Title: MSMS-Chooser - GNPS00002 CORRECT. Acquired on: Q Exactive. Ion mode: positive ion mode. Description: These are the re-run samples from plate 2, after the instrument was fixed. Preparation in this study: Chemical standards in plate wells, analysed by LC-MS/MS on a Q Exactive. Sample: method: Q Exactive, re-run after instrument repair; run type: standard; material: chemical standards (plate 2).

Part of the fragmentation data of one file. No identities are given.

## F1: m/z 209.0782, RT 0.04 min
64.9577 29
72.8884 32
79.0549 38
84.9603 53
95.0863 63
107.0858 62
113.0598 49
121.1014 80
131.0018 38
140.8528 39
145.1009 43
149.0599 56
149.0959 43
209.0786 999

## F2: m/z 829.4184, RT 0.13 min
84.9603 59
98.9759 110
116.9863 70
359.1533 52
387.1846 54
411.1844 146
415.1795 57
429.1953 160
433.1893 67
447.2051 75
457.1898 168
475.2009 999
476.2029 38
493.2105 81

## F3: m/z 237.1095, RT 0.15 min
52.9160 53
56.9657 47
84.9605 69
86.0972 65
121.0435 48
123.0421 56
126.1282 124
137.0964 98
173.0367 54
177.0892 126
177.1276 97
191.1433 69
220.8756 58
237.1102 999

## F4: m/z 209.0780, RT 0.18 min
51.9531 37
57.0707 80
84.9603 71
86.8679 36
89.8844 40
121.1016 43
135.1169 43
149.0960 70
163.8523 45
209.0786 999

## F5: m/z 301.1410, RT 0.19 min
78.8933 61
84.9603 72
97.0652 101
102.0919 118
184.1652 68
216.1228 70
240.2332 95
269.1364 205
301.1411 999

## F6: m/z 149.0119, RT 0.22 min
65.0394 52
84.9603 999
93.0705 32
102.9709 113
105.9634 52
107.0858 39
111.0445 36
120.9811 48
121.0287 224
121.0401 35
121.1013 35

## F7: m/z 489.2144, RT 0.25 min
84.9604 192
98.9759 268
116.9863 156
134.9967 86
359.1523 83
387.1838 72
397.1694 49
411.1844 189
415.1799 77
429.1953 222
433.1897 49
447.2064 77
457.1890 158
475.2007 999

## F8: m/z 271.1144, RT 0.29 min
57.0707 396
67.0537 365
84.9602 387
106.8951 365
121.0652 475
123.0421 975
126.0124 444
197.0790 717
205.8092 440
208.8508 500
222.8723 450
253.1950 529
271.1153 999
